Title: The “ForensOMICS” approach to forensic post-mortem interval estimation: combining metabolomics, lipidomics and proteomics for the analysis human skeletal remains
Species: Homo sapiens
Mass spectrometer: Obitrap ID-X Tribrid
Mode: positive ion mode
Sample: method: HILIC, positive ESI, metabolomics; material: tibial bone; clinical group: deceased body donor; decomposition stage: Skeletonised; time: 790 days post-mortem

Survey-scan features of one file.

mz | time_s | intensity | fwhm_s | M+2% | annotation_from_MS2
667.477 | 273 | 5.9e5 | 3 | - |
623.451 | 273 | 5.8e5 | 9 | - |
432.279 | 273 | 5.5e5 | 5 | - |
689.489 | 273 | 5.0e5 | 3 | - |
791.557 | 273 | 4.9e5 | 3 | - |
711.503 | 273 | 4.8e5 | 3 | - |
645.965 | 273 | 4.8e5 | 3 | - |
733.516 | 273 | 4.2e5 | 4 | - |
527.903 | 273 | 3.8e5 | 43 | - |
535.399 | 273 | 3.6e5 | 26 | - |
747.532 | 274 | 7.7e5 | 32 | - |
195.160 | 274 | 6.4e5 | 8 | - | C10H19N4+
601.438 | 274 | 5.3e5 | 16 | - |
557.411 | 274 | 4.8e5 | 9 | - |
755.529 | 274 | 3.6e5 | 5 | - |
127.097 | 278 | 3.4e5 | 2 | - | C5H11N4+
127.097 | 281 | 1.7e6 | 6 | - | C5H11N4+
238.079 | 282 | 7.8e5 | 5 | - |
112.086 | 286 | 1.3e6 | 3 | - |
293.121 | 287 | 1.0e6 | 7 | - |
254.113 | 287 | 8.3e5 | 6 | - | C11H16N3O4+
255.218 | 287 | 4.7e5 | 5 | - |
492.244 | 287 | 3.8e5 | 6 | - |
130.097 | 287 | 3.7e5 | 5 | - |
112.086 | 289 | 1.2e6 | 4 | - |
136.061 | 290 | 6.9e5 | 6 | - | C5H6N5+
351.163 | 291 | 3.6e5 | 5 | - |
329.181 | 291 | 1.8e6 | 5 | - | C14H25N4O5+
128.081 | 293 | 2.7e6 | 6 | - | C5H10N3O+
158.153 | 295 | 4.4e5 | 6 | - |
184.063 | 297 | 3.0e7 | 5 | 4 | C5H14NO4S+
287.163 | 297 | 2.5e6 | 4 | 4 |
206.045 | 297 | 1.2e6 | 8 | 5 |
242.116 | 297 | 1.1e6 | 5 | 4 |
572.157 | 297 | 1.1e6 | 5 | 17 |
104.107 | 297 | 9.3e5 | 5 | - | C5H14NO+
567.202 | 297 | 4.1e5 | 3 | 14 |
389.102 | 298 | 7.2e5 | 6 | - |
126.054 | 299 | 4.5e5 | 5 | - | C6H8NO2+
704.509 | 299 | 4.4e5 | 5 | - |
126.055 | 302 | 5.6e5 | 7 | - | C6H8NO2+
492.244 | 305 | 2.4e6 | 6 | 4 |
478.190 | 305 | 4.2e5 | 6 | - |
137.045 | 308 | 1.7e6 | 6 | - |
114.066 | 313 | 1.1e6 | 4 | - | C4H8N3O+
267.112 | 313 | 3.9e5 | 8 | - | C16H15N2O2+
174.123 | 313 | 4.2e5 | 7 | - | C7H16N3O2+
160.133 | 317 | 1.4e6 | 6 | - | C8H18NO2+
126.054 | 320 | 4.0e5 | 19 | - | C6H8NO2+
104.106 | 326 | 1.3e7 | 3 | - |
105.110 | 328 | 1.0e6 | 6 | - |
268.103 | 328 | 4.1e5 | 7 | - | C10H14N5O4+
104.107 | 328 | 2.4e7 | 5 | - |
105.110 | 328 | 1.5e6 | 2 | - |
126.054 | 329 | 3.7e5 | 6 | - | C6H8NO2+
364.158 | 329 | 3.6e5 | 7 | - |
104.107 | 331 | 1.5e7 | 3 | - |
156.076 | 342 | 8.2e5 | 6 | - | C6H10N3O2+
769.545 | 342 | 7.6e5 | 31 | - |
137.045 | 345 | 4.6e5 | 6 | - |
231.144 | 347 | 4.8e5 | 5 | - | C9H19N4O3+
126.054 | 347 | 3.7e5 | 17 | - | C6H8NO2+
725.519 | 347 | 9.3e5 | 16 | - |
712.005 | 347 | 4.2e5 | 21 | - |
146.081 | 348 | 6.3e5 | 7 | - | C6H12NO3+
146.117 | 348 | 3.5e5 | 6 | - | C7H16NO2+
202.179 | 350 | 4.5e5 | 6 | - | 4-Hydroxy-1-(2-hydroxyethyl)-2,2,6,6-tetramethylpiperidine, C11H23NO2 [M+H]+
313.150 | 354 | 4.4e5 | 6 | - | C13H21N4O5+
130.159 | 358 | 1.5e6 | 33 | - |
645.464 | 358 | 6.6e5 | 28 | - |
126.054 | 364 | 4.8e5 | 5 | - | C6H8NO2+
130.097 | 369 | 1.7e7 | 8 | - | C5H12N3O+
112.086 | 369 | 2.8e6 | 8 | - |
256.128 | 369 | 3.9e5 | 11 | - | C11H18N3O4+
149.128 | 373 | 3.5e5 | 7 | - | C6H17N2O2+
726.522 | 375 | 3.7e5 | 10 | - |
258.144 | 376 | 4.3e5 | 6 | - | C11H20N3O4+
130.158 | 379 | 1.4e6 | 19 | - |
204.122 | 379 | 1.3e6 | 6 | - | Acetylcarnitine, C9H17NO4 [M+H]+
217.129 | 379 | 1.1e6 | 6 | - |
126.054 | 379 | 4.2e5 | 14 | - | C6H8NO2+
493.228 | 391 | 2.4e6 | 5 | 5 |
476.305 | 391 | 7.0e5 | 26 | - |
388.254 | 391 | 6.9e5 | 23 | - |
520.331 | 391 | 6.0e5 | 16 | - |
643.404 | 391 | 5.4e5 | 3 | - |
665.417 | 391 | 5.3e5 | 7 | - |
709.443 | 391 | 5.1e5 | 3 | - |
687.430 | 391 | 4.9e5 | 14 | - |
621.391 | 391 | 4.5e5 | 3 | - |
552.350 | 391 | 4.4e5 | 3 | - |
564.357 | 391 | 4.3e5 | 16 | - |
537.675 | 391 | 4.0e5 | 7 | - |
731.456 | 391 | 3.9e5 | 14 | - |
145.096 | 391 | 3.9e5 | 6 | - |
775.482 | 391 | 3.8e5 | 7 | - |
797.495 | 391 | 3.6e5 | 6 | - |
508.324 | 391 | 3.6e5 | 7 | - |
819.508 | 391 | 3.5e5 | 3 | - |
753.469 | 391 | 3.4e5 | 13 | - |
130.159 | 392 | 1.7e6 | 27 | - |
522.999 | 392 | 4.2e5 | 10 | - |
567.360 | 392 | 3.7e5 | 7 | - |
581.700 | 392 | 3.4e5 | 3 | - |
229.154 | 395 | 5.3e5 | 7 | - | C11H21N2O3+
146.117 | 398 | 5.7e6 | 6 | - |
238.079 | 399 | 7.2e5 | 6 | - |
199.071 | 400 | 5.2e5 | 6 | - | C8H11N2O4+
216.097 | 400 | 7.5e5 | 6 | - | C8H14N3O4+
120.101 | 405 | 5.6e5 | 8 | - | C5H14NO2+
137.070 | 406 | 2.6e6 | 5 | - | C7H9N2O+
549.265 | 407 | 1.3e6 | 5 | 6 | C25H37N6O8+
712.328 | 407 | 5.2e5 | 5 | 9 |
493.228 | 410 | 5.3e6 | 5 | 5 |
471.794 | 412 | 1.6e6 | 10 | 3 |
489.805 | 412 | 4.1e5 | 8 | - |
494.811 | 413 | 2.9e6 | 10 | 4 |
453.784 | 413 | 7.9e5 | 10 | - |
492.815 | 413 | 5.9e5 | 10 | - |
512.821 | 413 | 4.4e5 | 10 | - |
521.771 | 413 | 3.9e5 | 13 | - |
214.154 | 413 | 3.6e5 | 5 | - | C10H20N3O2+
130.159 | 416 | 9.7e5 | 13 | - |
112.050 | 419 | 3.6e5 | 5 | - | Cytosine, C4H5N3O [M+H]+
197.139 | 422 | 1.2e6 | 6 | - |
178.143 | 422 | 4.2e5 | 5 | - | C8H20NO3+
330.165 | 424 | 7.2e5 | 6 | - | C14H24N3O6+
126.054 | 425 | 4.1e5 | 10 | - | C6H8NO2+
303.883 | 428 | 1.1e6 | 2 | - |
570.711 | 428 | 4.8e5 | 2 | - |
470.810 | 428 | 3.8e5 | 6 | - |
713.312 | 437 | 4.5e5 | 5 | 9 |
118.097 | 437 | 5.7e5 | 2 | - | C4H12N3O+
130.158 | 438 | 1.0e6 | 19 | - |
173.460 | 438 | 5.5e5 | 2 | - |
118.086 | 438 | 3.5e5 | 25 | - |
116.081 | 441 | 2.5e6 | 5 | - | C4H10N3O+
550.249 | 441 | 1.8e6 | 5 | 6 | C25H36N5O9+
329.148 | 444 | 6.3e5 | 5 | - |
129.102 | 444 | 3.5e5 | 2 | - | C6H13N2O+
129.102 | 447 | 6.9e5 | 3 | - | C6H13N2O+
146.092 | 449 | 2.7e6 | 5 | - | 4-guanidinobutanoic acid, C5H11N3O2 [M+H]+
159.123 | 451 | 7.9e5 | 6 | - | C6H15N4O+
200.139 | 451 | 3.7e5 | 4 | - | C9H18N3O2+
215.138 | 452 | 7.5e5 | 6 | - | C10H19N2O3+
713.312 | 455 | 1.6e6 | 3 | 9 |
130.159 | 455 | 7.1e5 | 39 | - |
185.128 | 462 | 8.6e5 | 6 | - | C9H17N2O2+
152.056 | 462 | 3.8e5 | 8 | - | guanine, C5H5N5O [M+H]+
384.187 | 463 | 2.1e6 | 4 | 3 |
313.150 | 463 | 2.0e6 | 5 | - | C13H21N4O5+
406.169 | 463 | 8.3e5 | 4 | - |
371.203 | 463 | 6.9e5 | 4 | - |
358.208 | 463 | 5.2e5 | 5 | - |
335.131 | 463 | 4.5e5 | 5 | - |
429.245 | 463 | 4.3e5 | 4 | - |
256.176 | 463 | 3.9e5 | 4 | - | C11H22N5O2+
550.249 | 464 | 4.2e6 | 5 | 6 | C25H36N5O9+
572.231 | 464 | 4.4e5 | 5 | - |
297.191 | 466 | 4.1e5 | 5 | - | C14H25N4O3+
212.139 | 476 | 3.8e5 | 4 | - | C10H18N3O2+
159.124 | 478 | 2.4e6 | 5 | - | C6H15N4O+
145.097 | 480 | 5.9e5 | 6 | - |
118.086 | 480 | 3.7e5 | 5 | - |
141.958 | 486 | 4.2e5 | 2 | - |
254.160 | 487 | 4.5e5 | 4 | - |
145.108 | 488 | 6.7e6 | 5 | - |
128.081 | 488 | 8.0e5 | 5 | - | C5H10N3O+
242.149 | 492 | 7.8e5 | 5 | - | C11H20N3O3+
130.159 | 498 | 3.9e5 | 21 | - |
186.123 | 499 | 6.2e5 | 5 | - | C8H16N3O2+
286.175 | 499 | 4.3e5 | 4 | - |
144.101 | 501 | 2.0e7 | 5 | - |
145.105 | 501 | 1.5e6 | 5 | - |
118.086 | 506 | 1.1e8 | 5 | - |
119.089 | 506 | 5.7e6 | 5 | - |
257.146 | 506 | 2.4e6 | 2 | - |
235.164 | 506 | 2.3e6 | 3 | - |
140.068 | 506 | 1.5e6 | 4 | - |
441.209 | 506 | 4.9e5 | 4 | - |
176.139 | 507 | 4.0e5 | 3 | - |
130.159 | 511 | 4.7e5 | 9 | - |
725.519 | 511 | 3.9e5 | 3 | - |
162.112 | 518 | 2.8e7 | 5 | - | C7H16NO3+
241.154 | 522 | 6.3e5 | 6 | - | C12H21N2O3+
339.202 | 525 | 4.3e5 | 7 | - | C16H27N4O4+
242.149 | 530 | 3.4e5 | 5 | - |
272.160 | 533 | 5.2e5 | 3 | - |
299.182 | 534 | 3.7e5 | 6 | - | C12H23N6O3+
216.145 | 537 | 7.4e5 | 3 | - |
872.829 | 538 | 4.5e5 | 5 | - |
940.817 | 538 | 4.1e5 | 6 | - |
226.951 | 539 | 5.8e6 | 7 | 1 |
430.913 | 539 | 2.6e6 | 6 | 3 |
498.900 | 539 | 1.8e6 | 7 | 3 |
362.926 | 539 | 1.8e6 | 6 | 2 |
566.887 | 539 | 1.7e6 | 7 | 4 |
158.964 | 539 | 1.5e6 | 6 | - |
634.874 | 539 | 1.4e6 | 6 | 4 |
770.849 | 539 | 1.3e6 | 6 | - |
